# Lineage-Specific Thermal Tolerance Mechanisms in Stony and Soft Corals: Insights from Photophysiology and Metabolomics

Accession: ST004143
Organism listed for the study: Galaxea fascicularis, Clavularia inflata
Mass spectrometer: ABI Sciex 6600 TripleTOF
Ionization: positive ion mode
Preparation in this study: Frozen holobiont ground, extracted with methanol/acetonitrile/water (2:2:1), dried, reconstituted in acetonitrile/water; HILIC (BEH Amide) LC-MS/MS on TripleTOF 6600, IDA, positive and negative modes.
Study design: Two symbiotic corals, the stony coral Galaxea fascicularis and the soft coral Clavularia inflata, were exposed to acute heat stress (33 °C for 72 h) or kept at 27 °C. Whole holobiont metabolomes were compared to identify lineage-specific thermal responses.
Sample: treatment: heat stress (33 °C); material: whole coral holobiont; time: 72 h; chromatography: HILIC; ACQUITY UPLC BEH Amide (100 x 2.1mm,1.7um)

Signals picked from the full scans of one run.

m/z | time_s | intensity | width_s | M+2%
312.217 | 196 | 1.2e7 | 3 | -
100.112 | 196 | 9.6e6 | 8 | -
266.212 | 196 | 1.7e6 | 5 | -
158.118 | 196 | 1.6e6 | 5 | -
116.107 | 196 | 1.4e6 | 5 | -
171.113 | 196 | 1.2e6 | 4 | -
158.072 | 196 | 1.0e6 | 74 | -
200.053 | 196 | 8.3e5 | 21 | -
410.290 | 197 | 3.4e6 | 5 | -
441.405 | 197 | 1.2e6 | 3 | -
550.336 | 197 | 1.0e6 | 3 | -
74.097 | 198 | 3.0e6 | 44 | -
144.081 | 198 | 2.0e6 | 3 | -
454.294 | 198 | 1.8e6 | 3 | -
429.267 | 198 | 1.5e6 | 5 | -
182.027 | 198 | 7.9e5 | 3 | -
132.102 | 199 | 8.6e6 | 5 | -
112.051 | 199 | 6.2e6 | 5 | -
400.306 | 199 | 2.6e6 | 5 | -
150.103 | 199 | 1.3e6 | 33 | -
609.310 | 199 | 9.1e5 | 6 | -
413.236 | 199 | 8.6e5 | 5 | -
560.343 | 199 | 8.1e5 | 3 | -
427.390 | 199 | 1.0e7 | 3 | -
600.411 | 199 | 4.0e6 | 3 | -
256.166 | 199 | 2.0e6 | 4 | -
673.529 | 199 | 2.0e6 | 4 | -
454.330 | 199 | 1.8e6 | 3 | -
201.088 | 199 | 1.6e6 | 27 | -
548.504 | 199 | 1.4e6 | 3 | -
554.369 | 199 | 1.1e6 | 3 | -
178.134 | 200 | 9.3e6 | 3 | -
594.364 | 200 | 7.3e6 | 10 | 9
349.285 | 200 | 2.1e6 | 6 | -
141.102 | 201 | 7.4e6 | 6 | -
659.513 | 201 | 4.7e6 | 4 | -
534.489 | 201 | 3.6e6 | 4 | -
641.503 | 201 | 1.2e6 | 4 | -
415.158 | 201 | 1.2e6 | 5 | -
516.478 | 201 | 9.8e5 | 4 | -
413.374 | 201 | 4.0e6 | 3 | -
166.087 | 201 | 1.6e6 | 4 | -
508.291 | 201 | 1.5e6 | 3 | -
440.314 | 201 | 1.1e6 | 3 | -
413.272 | 202 | 1.5e6 | 3 | -
115.123 | 202 | 1.3e6 | 14 | -
401.290 | 202 | 1.0e6 | 3 | -
399.358 | 203 | 1.1e7 | 3 | -
402.322 | 203 | 2.3e6 | 3 | -
174.113 | 203 | 2.1e6 | 4 | -
386.290 | 203 | 7.6e6 | 4 | -
388.306 | 203 | 6.4e6 | 3 | -
258.145 | 203 | 3.5e6 | 5 | -
114.066 | 203 | 1.2e6 | 48 | -
447.333 | 204 | 5.5e6 | 3 | -
174.149 | 204 | 4.3e6 | 4 | -
240.035 | 204 | 1.7e6 | 8 | -
224.041 | 204 | 1.4e6 | 4 | -
256.013 | 204 | 1.4e6 | 8 | -
240.018 | 204 | 1.1e6 | 3 | -
482.325 | 204 | 9.6e5 | 5 | -
130.050 | 204 | 9.2e5 | 9 | -
126.103 | 204 | 8.5e5 | 49 | -
88.112 | 205 | 1.1e7 | 3 | -
398.290 | 205 | 3.4e6 | 5 | -
592.349 | 205 | 2.7e6 | 3 | -
103.050 | 205 | 1.0e6 | 80 | -
289.196 | 205 | 8.3e5 | 3 | -
397.241 | 205 | 8.1e5 | 4 | -
968.659 | 205 | 3.0e6 | 4 | 20
384.275 | 206 | 4.9e6 | 4 | -
436.215 | 206 | 2.6e6 | 11 | -
382.343 | 206 | 2.3e6 | 4 | -
496.237 | 206 | 1.4e6 | 10 | -
198.975 | 206 | 9.7e5 | 5 | -
954.644 | 206 | 9.5e5 | 4 | -
200.973 | 206 | 8.5e5 | 5 | -
940.628 | 207 | 3.2e6 | 3 | -
468.822 | 207 | 2.4e6 | 6 | -
382.259 | 207 | 1.6e6 | 4 | -
459.260 | 207 | 1.2e6 | 4 | -
169.134 | 207 | 9.1e5 | 7 | -
256.166 | 207 | 9.3e6 | 3 | -
297.185 | 207 | 7.5e6 | 3 | -
434.340 | 207 | 5.3e6 | 3 | -
452.350 | 207 | 1.1e6 | 3 | -
482.348 | 208 | 2.0e6 | 8 | -
400.342 | 208 | 1.1e6 | 3 | -
232.039 | 208 | 1.0e6 | 3 | -
305.318 | 208 | 9.2e5 | 3 | -
160.108 | 209 | 2.0e6 | 3 | -
745.329 | 209 | 1.9e6 | 5 | -
218.150 | 209 | 1.3e6 | 3 | -
420.324 | 209 | 1.2e6 | 3 | -
455.189 | 209 | 5.2e6 | 3 | -
250.080 | 209 | 2.5e6 | 5 | -
266.054 | 209 | 1.2e6 | 5 | -
228.098 | 209 | 1.1e6 | 5 | -
192.105 | 210 | 7.6e6 | 3 | -
739.474 | 210 | 3.0e6 | 4 | -
242.150 | 210 | 1.6e6 | 3 | -
460.824 | 210 | 1.3e6 | 5 | -
750.462 | 210 | 1.1e6 | 4 | -
133.032 | 210 | 8.2e5 | 3 | -
152.071 | 211 | 4.5e6 | 4 | -
406.308 | 211 | 9.6e5 | 3 | -
843.420 | 211 | 9.3e5 | 4 | -
403.284 | 211 | 9.2e5 | 3 | -
193.097 | 211 | 8.1e5 | 4 | -
372.275 | 211 | 1.4e6 | 5 | -
674.427 | 211 | 9.8e5 | 3 | -
216.079 | 211 | 8.6e5 | 3 | -
746.482 | 212 | 1.2e6 | 3 | -
101.107 | 212 | 9.9e5 | 21 | -
452.808 | 213 | 3.2e6 | 7 | -
177.066 | 213 | 3.7e6 | 45 | -
666.456 | 213 | 3.6e6 | 3 | -
444.811 | 213 | 2.5e6 | 6 | -
377.269 | 213 | 1.2e6 | 3 | -
677.446 | 213 | 1.0e6 | 3 | -
102.055 | 213 | 9.9e5 | 11 | -
610.359 | 213 | 8.9e5 | 15 | -
446.348 | 213 | 8.3e5 | 3 | -
124.039 | 214 | 1.2e7 | 3 | -
220.013 | 214 | 2.9e6 | 4 | -
235.990 | 214 | 2.1e6 | 5 | -
261.039 | 214 | 2.0e6 | 5 | -
334.995 | 214 | 1.3e6 | 3 | -
238.023 | 214 | 1.2e6 | 5 | -
317.981 | 214 | 8.7e5 | 3 | -
356.977 | 214 | 8.7e5 | 3 | -
522.270 | 214 | 8.0e5 | 3 | -
116.107 | 215 | 7.2e6 | 3 | -
159.092 | 215 | 2.0e6 | 4 | -
456.259 | 215 | 1.7e6 | 4 | -
428.301 | 215 | 1.6e6 | 5 | -
701.372 | 215 | 9.3e5 | 3 | -
471.416 | 215 | 2.3e6 | 3 | -
360.274 | 215 | 2.0e6 | 3 | -
677.372 | 215 | 9.9e5 | 5 | -
172.108 | 215 | 8.2e5 | 5 | -
297.185 | 216 | 8.2e6 | 3 | -
800.604 | 216 | 6.2e6 | 3 | -
796.622 | 216 | 5.8e6 | 3 | -
101.060 | 216 | 3.5e6 | 3 | -
315.196 | 216 | 3.5e6 | 3 | -
382.343 | 216 | 2.6e6 | 5 | -
299.201 | 216 | 1.6e6 | 3 | -
333.243 | 216 | 1.3e6 | 5 | -
600.411 | 216 | 1.0e6 | 3 | -
184.073 | 216 | 1.0e6 | 8 | -
128.082 | 216 | 9.1e5 | 7 | -
313.274 | 216 | 8.3e5 | 3 | -
457.400 | 217 | 7.2e6 | 3 | -
349.237 | 217 | 5.7e6 | 3 | -
690.370 | 217 | 2.8e6 | 3 | -
257.190 | 217 | 1.9e6 | 3 | -
353.270 | 217 | 1.5e6 | 3 | -
469.401 | 217 | 1.2e6 | 3 | -
261.221 | 217 | 9.4e5 | 3 | -
170.048 | 217 | 8.6e5 | 3 | -
239.180 | 217 | 8.4e5 | 3 | -
695.326 | 217 | 8.3e6 | 3 | -
175.071 | 217 | 5.1e6 | 9 | -
692.386 | 217 | 4.6e6 | 3 | 18
594.364 | 217 | 4.1e6 | 3 | -
259.206 | 217 | 3.3e6 | 3 | -
467.385 | 217 | 2.3e6 | 3 | -
241.195 | 217 | 1.7e6 | 3 | -
711.298 | 217 | 9.4e5 | 3 | -
566.382 | 218 | 9.9e6 | 3 | -
258.145 | 218 | 7.4e6 | 6 | -
231.048 | 218 | 2.4e6 | 4 | -
713.314 | 218 | 2.0e6 | 3 | -
214.053 | 218 | 1.3e6 | 3 | -
425.374 | 219 | 8.2e6 | 3 | -
525.375 | 219 | 3.6e6 | 3 | -
407.363 | 219 | 1.8e6 | 3 | -
466.368 | 219 | 8.3e5 | 4 | -
135.015 | 219 | 8.3e5 | 5 | -
372.127 | 219 | 8.2e5 | 7 | -
198.080 | 219 | 3.9e6 | 11 | 8
160.097 | 219 | 3.3e6 | 7 | -
552.366 | 219 | 2.4e6 | 3 | -
199.071 | 219 | 2.0e6 | 6 | -
441.369 | 220 | 4.1e6 | 3 | -
166.055 | 220 | 1.9e6 | 9 | -
118.086 | 220 | 1.2e6 | 8 | -
180.102 | 220 | 1.0e6 | 4 | -
176.128 | 221 | 1.1e7 | 4 | -
225.123 | 221 | 1.8e6 | 4 | -
411.358 | 221 | 1.6e6 | 3 | -
511.360 | 221 | 9.3e5 | 3 | -
464.358 | 221 | 1.0e7 | 3 | -
538.351 | 221 | 3.4e6 | 3 | -
209.084 | 221 | 3.1e6 | 4 | -
218.118 | 221 | 1.1e6 | 5 | -
275.061 | 222 | 2.9e6 | 4 | -
85.029 | 222 | 2.0e6 | 5 | -
183.076 | 222 | 8.5e5 | 15 | -
297.043 | 222 | 7.9e5 | 3 | -
397.343 | 223 | 6.4e6 | 3 | -
160.037 | 223 | 3.6e6 | 3 | -
497.344 | 223 | 3.3e6 | 3 | -
94.065 | 223 | 2.1e6 | 5 | -
437.335 | 223 | 1.9e6 | 3 | -
379.332 | 223 | 1.4e6 | 3 | -
209.092 | 223 | 1.4e6 | 3 | -
116.047 | 223 | 9.9e5 | 3 | -
196.108 | 223 | 9.8e5 | 4 | -
513.322 | 223 | 9.0e5 | 2 | -
176.011 | 223 | 8.5e5 | 3 | -
190.123 | 223 | 2.2e6 | 3 | -
207.149 | 223 | 1.5e6 | 3 | -
201.160 | 223 | 9.4e5 | 4 | -
172.097 | 224 | 1.1e7 | 3 | -
158.129 | 224 | 1.4e6 | 11 | -
413.338 | 224 | 1.2e6 | 3 | -
291.070 | 224 | 1.0e6 | 11 | -
337.095 | 224 | 5.7e6 | 6 | -
158.093 | 224 | 2.2e6 | 6 | -
401.338 | 225 | 1.2e7 | 3 | -
190.108 | 225 | 3.7e6 | 4 | -
383.327 | 225 | 8.8e5 | 3 | -
121.065 | 226 | 7.0e6 | 4 | -
137.046 | 226 | 3.3e6 | 10 | -
451.175 | 226 | 1.7e6 | 3 | -
96.045 | 226 | 1.2e6 | 82 | -
138.091 | 226 | 9.4e5 | 5 | -
122.071 | 226 | 5.2e6 | 7 | -
402.285 | 226 | 1.9e6 | 3 | -
162.113 | 227 | 4.6e6 | 3 | -
162.059 | 227 | 2.9e6 | 3 | -
98.975 | 228 | 8.3e6 | 41 | -
152.057 | 228 | 6.4e6 | 5 | -
304.132 | 228 | 1.6e6 | 5 | -
250.166 | 228 | 1.5e6 | 3 | -
174.039 | 228 | 1.2e6 | 5 | -
132.066 | 228 | 1.1e6 | 10 | -
859.414 | 228 | 9.3e5 | 5 | -
100.112 | 228 | 4.0e6 | 6 | -
182.115 | 228 | 9.4e5 | 3 | -
387.322 | 228 | 8.8e5 | 3 | -
168.077 | 229 | 1.1e6 | 9 | -
400.270 | 230 | 1.0e6 | 3 | -
406.716 | 230 | 1.3e6 | 5 | -
71.049 | 230 | 8.6e5 | 3 | -
113.060 | 231 | 3.9e6 | 4 | -
103.039 | 231 | 3.6e6 | 4 | -
265.155 | 231 | 3.0e6 | 3 | -
71.013 | 231 | 2.3e6 | 4 | -
99.044 | 231 | 1.9e6 | 4 | -
407.716 | 231 | 1.5e6 | 5 | -
184.064 | 232 | 8.9e6 | 5 | -
366.194 | 232 | 5.4e6 | 3 | -
188.128 | 232 | 2.8e6 | 3 | -
166.055 | 232 | 2.1e6 | 13 | -
304.175 | 232 | 1.9e6 | 3 | -
212.068 | 232 | 3.9e6 | 4 | -
175.110 | 232 | 3.6e6 | 4 | -
256.103 | 232 | 3.1e6 | 4 | -
272.080 | 232 | 2.7e6 | 4 | -
232.165 | 232 | 1.6e6 | 5 | -
127.063 | 232 | 1.1e6 | 4 | -
297.129 | 232 | 1.0e6 | 4 | -
98.097 | 232 | 9.1e5 | 5 | -
313.107 | 232 | 8.9e5 | 3 | -
87.068 | 232 | 8.7e5 | 3 | -
154.053 | 233 | 3.3e6 | 4 | -
337.321 | 233 | 2.9e6 | 9 | -
259.092 | 233 | 8.3e5 | 9 | -
99.055 | 234 | 5.9e6 | 29 | -
206.102 | 234 | 3.5e6 | 5 | -
252.232 | 234 | 3.3e6 | 9 | -
100.112 | 234 | 4.8e6 | 13 | -
295.122 | 234 | 2.2e6 | 4 | -
247.167 | 234 | 2.1e6 | 38 | -
722.460 | 234 | 1.9e6 | 3 | -
518.169 | 234 | 1.0e6 | 4 | -
172.097 | 235 | 1.3e6 | 4 | -
444.259 | 235 | 1.1e6 | 3 | -
140.082 | 236 | 1.1e6 | 27 | -
176.074 | 236 | 1.0e6 | 3 | -
226.144 | 236 | 5.1e6 | 8 | -
743.404 | 236 | 1.6e6 | 5 | -
227.066 | 236 | 9.1e5 | 6 | -
162.055 | 236 | 8.1e5 | 27 | -
158.118 | 237 | 1.2e7 | 3 | -
98.071 | 237 | 6.8e6 | 22 | -
126.077 | 237 | 5.4e6 | 5 | -
512.335 | 237 | 2.0e6 | 5 | -
197.214 | 238 | 1.3e6 | 6 | -
279.174 | 238 | 1.2e6 | 17 | -
290.171 | 238 | 9.4e5 | 4 | -
298.188 | 238 | 3.6e6 | 3 | -
316.199 | 238 | 1.3e6 | 7 | -
498.343 | 239 | 8.8e5 | 7 | -
236.035 | 240 | 1.1e7 | 3 | 9
256.133 | 240 | 9.0e6 | 3 | -
190.051 | 240 | 3.4e6 | 3 | -
387.123 | 240 | 2.6e6 | 3 | -
321.097 | 240 | 2.5e6 | 4 | -
298.081 | 240 | 2.5e6 | 4 | -
242.117 | 240 | 2.1e6 | 3 | -
280.070 | 240 | 1.8e6 | 4 | -
355.153 | 240 | 1.7e6 | 3 | -
206.025 | 240 | 1.6e6 | 3 | -
296.048 | 240 | 1.6e6 | 4 | -
328.212 | 240 | 1.1e6 | 3 | -
173.129 | 240 | 8.5e5 | 4 | -
217.129 | 240 | 3.9e6 | 3 | -
337.074 | 240 | 1.2e6 | 3 | -
436.215 | 240 | 1.2e6 | 8 | -
150.077 | 241 | 3.3e6 | 9 | -
180.063 | 241 | 2.7e6 | 6 | -
380.364 | 242 | 2.2e6 | 13 | -
325.187 | 242 | 8.4e5 | 3 | -
176.092 | 242 | 4.6e6 | 9 | -
368.364 | 242 | 2.7e6 | 7 | -
251.179 | 242 | 1.1e6 | 8 | -
274.140 | 242 | 8.4e5 | 5 | -
98.975 | 243 | 1.1e7 | 12 | -
315.195 | 243 | 5.0e6 | 15 | -
480.332 | 243 | 1.9e6 | 3 | -
100.076 | 244 | 2.5e6 | 15 | -
433.270 | 244 | 1.3e6 | 11 | -
170.140 | 244 | 1.2e6 | 3 | -
317.171 | 244 | 1.2e6 | 3 | -
192.102 | 244 | 9.5e5 | 5 | -
397.199 | 244 | 8.8e5 | 11 | -
126.078 | 244 | 5.7e6 | 6 | -
216.098 | 244 | 3.5e6 | 10 | -
279.134 | 244 | 2.0e6 | 4 | -
202.118 | 244 | 8.0e5 | 10 | -
305.105 | 244 | 7.9e5 | 6 | -
237.079 | 245 | 1.2e6 | 7 | -
249.090 | 246 | 1.3e6 | 4 | -
112.076 | 246 | 1.3e6 | 7 | -
244.093 | 246 | 8.2e5 | 9 | -
114.091 | 246 | 1.5e6 | 21 | -
274.274 | 246 | 8.5e5 | 34 | -
112.051 | 247 | 4.1e6 | 11 | -
299.201 | 247 | 1.4e6 | 21 | -
181.097 | 248 | 6.0e6 | 3 | -
190.119 | 248 | 3.0e6 | 3 | -
489.179 | 248 | 2.1e6 | 5 | -
100.051 | 248 | 2.6e6 | 32 | -
227.139 | 248 | 1.2e6 | 17 | -
237.123 | 249 | 8.7e5 | 3 | -
298.274 | 250 | 8.9e5 | 7 | -
176.103 | 250 | 1.3e7 | 3 | -
98.097 | 250 | 4.7e6 | 4 | -
196.094 | 250 | 2.1e6 | 4 | -
247.004 | 251 | 9.4e5 | 58 | -
98.975 | 252 | 1.1e7 | 3 | -
126.078 | 252 | 6.9e6 | 11 | -
122.071 | 252 | 5.3e6 | 38 | -
96.056 | 252 | 3.7e6 | 24 | -
112.062 | 252 | 2.9e6 | 36 | -
215.103 | 252 | 3.6e6 | 7 | -
259.202 | 252 | 3.0e6 | 3 | -
127.073 | 252 | 1.0e6 | 30 | -
97.040 | 252 | 9.5e5 | 91 | -
244.154 | 253 | 1.1e6 | 4 | -
176.128 | 254 | 1.8e6 | 4 | -
226.144 | 254 | 1.8e6 | 5 | -
181.061 | 254 | 9.1e5 | 9 | -
234.149 | 255 | 6.3e6 | 4 | -
240.987 | 255 | 1.6e6 | 23 | -
382.999 | 255 | 1.4e6 | 16 | 43
203.103 | 255 | 1.3e6 | 21 | -
75.055 | 255 | 1.1e6 | 17 | -
104.107 | 256 | 1.3e7 | 10 | -
166.051 | 256 | 1.1e7 | 81 | -
282.014 | 256 | 1.0e7 | 27 | 16
284.047 | 256 | 8.0e6 | 25 | 25
307.063 | 256 | 5.7e6 | 29 | 34
266.036 | 256 | 4.5e6 | 25 | 31
323.040 | 256 | 3.3e6 | 25 | -
300.024 | 256 | 3.1e6 | 29 | -
85.028 | 256 | 2.6e6 | 4 | -
256.965 | 256 | 2.4e6 | 18 | -
398.977 | 256 | 1.6e6 | 16 | -
156.102 | 256 | 1.3e6 | 5 | -
340.988 | 256 | 1.2e6 | 17 | -
440.003 | 256 | 1.1e6 | 15 | -
283.000 | 256 | 1.1e6 | 21 | -
325.023 | 256 | 8.0e5 | 11 | -
206.077 | 256 | 2.4e6 | 58 | -
285.152 | 256 | 8.6e5 | 3 | -
98.096 | 257 | 5.7e6 | 2 | -
173.081 | 257 | 5.0e6 | 3 | -
166.055 | 257 | 2.0e6 | 4 | -
233.152 | 257 | 1.6e6 | 4 | -
144.102 | 257 | 1.1e6 | 7 | -
192.123 | 257 | 1.1e6 | 27 | -
261.046 | 257 | 8.7e5 | 3 | -
800.603 | 257 | 8.6e5 | 3 | -
129.102 | 257 | 8.2e5 | 11 | -
85.029 | 258 | 8.6e6 | 3 | -
